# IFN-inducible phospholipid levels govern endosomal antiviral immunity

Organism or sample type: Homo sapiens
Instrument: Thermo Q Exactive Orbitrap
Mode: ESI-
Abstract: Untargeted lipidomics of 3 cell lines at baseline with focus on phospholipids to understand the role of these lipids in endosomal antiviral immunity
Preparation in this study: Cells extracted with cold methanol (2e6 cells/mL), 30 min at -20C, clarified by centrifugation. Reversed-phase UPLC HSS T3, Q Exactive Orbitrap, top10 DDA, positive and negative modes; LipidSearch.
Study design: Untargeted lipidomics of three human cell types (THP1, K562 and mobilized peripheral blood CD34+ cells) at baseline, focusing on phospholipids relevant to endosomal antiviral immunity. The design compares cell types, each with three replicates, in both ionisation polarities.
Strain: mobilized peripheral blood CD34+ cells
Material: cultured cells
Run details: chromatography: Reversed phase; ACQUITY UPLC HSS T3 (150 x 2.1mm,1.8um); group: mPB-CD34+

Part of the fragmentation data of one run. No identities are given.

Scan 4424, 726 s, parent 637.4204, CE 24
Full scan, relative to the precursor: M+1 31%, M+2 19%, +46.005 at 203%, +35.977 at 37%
strong (>30%): 505.322
medium (5-30%): 61.987 92.076 132.938 257.912 403.132

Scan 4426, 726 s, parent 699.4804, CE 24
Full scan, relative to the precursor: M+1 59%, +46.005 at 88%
strong (>30%): 61.987 699.480
medium (5-30%): 80.958 244.304 281.248 506.324

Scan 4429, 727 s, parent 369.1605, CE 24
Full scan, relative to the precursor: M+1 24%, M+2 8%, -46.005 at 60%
strong (>30%): 61.987 92.076 311.169
medium (5-30%): 77.073 82.074 150.159 172.041

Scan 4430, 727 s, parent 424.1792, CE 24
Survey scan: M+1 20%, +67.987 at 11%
strong (>30%): 339.201 340.204
medium (5-30%): 61.987 81.915 83.049 130.839 311.824

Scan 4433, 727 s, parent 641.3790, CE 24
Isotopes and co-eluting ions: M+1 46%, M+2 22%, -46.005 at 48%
strong (>30%): 61.987 83.049 463.275 505.321 561.337
medium (5-30%): 85.035 337.734

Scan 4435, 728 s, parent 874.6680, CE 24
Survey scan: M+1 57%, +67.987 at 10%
strong (>30%): 61.987
medium (5-30%): 92.075 106.980 115.918 122.880 171.189 281.250 312.039 681.280 741.607 798.662 799.662

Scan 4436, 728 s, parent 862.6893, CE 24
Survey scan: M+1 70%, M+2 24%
strong (>30%): 61.987 79.004 92.071 92.076 414.354 669.281 717.463 847.657

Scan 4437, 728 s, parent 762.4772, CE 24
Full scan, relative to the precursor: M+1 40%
strong (>30%): 61.987
medium (5-30%): 100.887 101.873 175.823 209.061 253.219 303.238 354.948 372.728 552.228 627.526 700.485 713.193

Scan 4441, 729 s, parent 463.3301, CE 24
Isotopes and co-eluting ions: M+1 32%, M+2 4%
strong (>30%): 59.013 61.987
medium (5-30%): 92.076 230.909 396.836
weak (<5%): 52.908

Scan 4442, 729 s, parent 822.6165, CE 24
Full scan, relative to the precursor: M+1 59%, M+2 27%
strong (>30%): 61.987
medium (5-30%): 92.075 652.753
weak (<5%): 210.221 396.140 632.913

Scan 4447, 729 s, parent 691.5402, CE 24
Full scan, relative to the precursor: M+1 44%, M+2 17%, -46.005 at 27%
strong (>30%): 61.987 73.108 90.946 121.120 127.968 150.057 359.268 366.804 545.154 645.532 646.535

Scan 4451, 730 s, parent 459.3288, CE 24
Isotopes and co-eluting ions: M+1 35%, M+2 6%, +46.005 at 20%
strong (>30%): 459.328
medium (5-30%): 51.038
weak (<5%): 61.987 135.924 263.774 414.772

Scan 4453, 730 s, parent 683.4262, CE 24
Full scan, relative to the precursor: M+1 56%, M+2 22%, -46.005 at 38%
strong (>30%): 505.321 506.321
medium (5-30%): 92.076 158.974 314.282 637.414

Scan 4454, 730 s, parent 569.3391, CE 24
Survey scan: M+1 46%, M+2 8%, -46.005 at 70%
strong (>30%): 391.235 392.238
medium (5-30%): 61.987 108.089 111.059 313.256 381.067 452.853 510.217 523.331

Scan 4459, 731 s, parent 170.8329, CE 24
strong (>30%): 168.836 170.833
medium (5-30%): 59.012 61.987 109.039 125.891 127.075 127.112 134.864 168.989
weak (<5%): 95.031

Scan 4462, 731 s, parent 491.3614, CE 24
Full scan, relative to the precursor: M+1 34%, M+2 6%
strong (>30%): 61.987 73.103 85.081 92.073 258.181 311.171 435.446

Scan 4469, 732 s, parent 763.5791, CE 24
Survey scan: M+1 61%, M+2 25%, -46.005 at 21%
strong (>30%): 61.987
medium (5-30%): 70.906 92.076 197.066 202.241 255.233 303.234 335.044 483.125 627.521 628.525 658.478 662.354

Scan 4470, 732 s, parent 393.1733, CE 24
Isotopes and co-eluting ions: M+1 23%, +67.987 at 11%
strong (>30%): 59.013
medium (5-30%): 61.987 311.169 325.185
weak (<5%): 60.016 326.188

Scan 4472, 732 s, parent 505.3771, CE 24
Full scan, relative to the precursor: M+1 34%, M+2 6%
strong (>30%): 59.013
medium (5-30%): 445.355 459.330
weak (<5%): 460.329

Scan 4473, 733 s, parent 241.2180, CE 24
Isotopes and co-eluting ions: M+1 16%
strong (>30%): 61.987 241.218
medium (5-30%): 59.012 92.072 92.077 225.150
weak (<5%): 83.024 91.073 123.906 152.196 175.941 234.002 239.065

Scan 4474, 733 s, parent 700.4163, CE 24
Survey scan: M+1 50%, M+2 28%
strong (>30%): 61.987
medium (5-30%): 92.076 255.233 281.250
weak (<5%): 52.012 62.894 85.029 92.071 142.926 179.841 183.024 191.138 237.860 340.972

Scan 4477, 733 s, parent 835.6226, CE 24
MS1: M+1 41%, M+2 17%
strong (>30%): 61.987 92.073 281.249
medium (5-30%): 255.236 264.705 282.253 349.867 368.968 637.688 729.106

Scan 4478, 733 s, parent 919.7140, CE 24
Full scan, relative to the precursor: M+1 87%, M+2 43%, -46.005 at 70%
strong (>30%): 115.919 741.608 742.604
medium (5-30%): 86.999 92.007 114.870 251.865 325.922 585.635

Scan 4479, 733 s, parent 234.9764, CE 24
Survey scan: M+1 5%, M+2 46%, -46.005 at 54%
strong (>30%): 59.013
medium (5-30%): 191.983
weak (<5%): 61.987 159.894 207.952 233.157 234.977

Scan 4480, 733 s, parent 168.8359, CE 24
strong (>30%): 61.987 83.024 168.835
medium (5-30%): 59.012 92.076 109.040 125.096 132.867 133.924
weak (<5%): 52.986

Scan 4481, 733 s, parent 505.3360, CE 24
strong (>30%): 59.013
medium (5-30%): 445.357 459.329
weak (<5%): 460.331

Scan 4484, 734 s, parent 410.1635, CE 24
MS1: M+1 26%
strong (>30%): 325.185
medium (5-30%): 61.987 83.007 92.074 102.936 110.978 288.007 326.188 330.796 337.182 410.164

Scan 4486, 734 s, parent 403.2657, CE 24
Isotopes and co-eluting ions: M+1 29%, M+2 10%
strong (>30%): 403.265
medium (5-30%): 61.987 114.156 246.169 269.035 271.033

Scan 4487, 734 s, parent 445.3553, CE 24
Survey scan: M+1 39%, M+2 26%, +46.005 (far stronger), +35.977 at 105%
strong (>30%): 92.074 325.185 445.354
medium (5-30%): 63.912 100.906

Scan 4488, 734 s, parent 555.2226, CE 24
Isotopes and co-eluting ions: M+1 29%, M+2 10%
strong (>30%): 61.987 92.072 92.077 497.170 498.172
medium (5-30%): 57.043 81.907 243.104 360.869
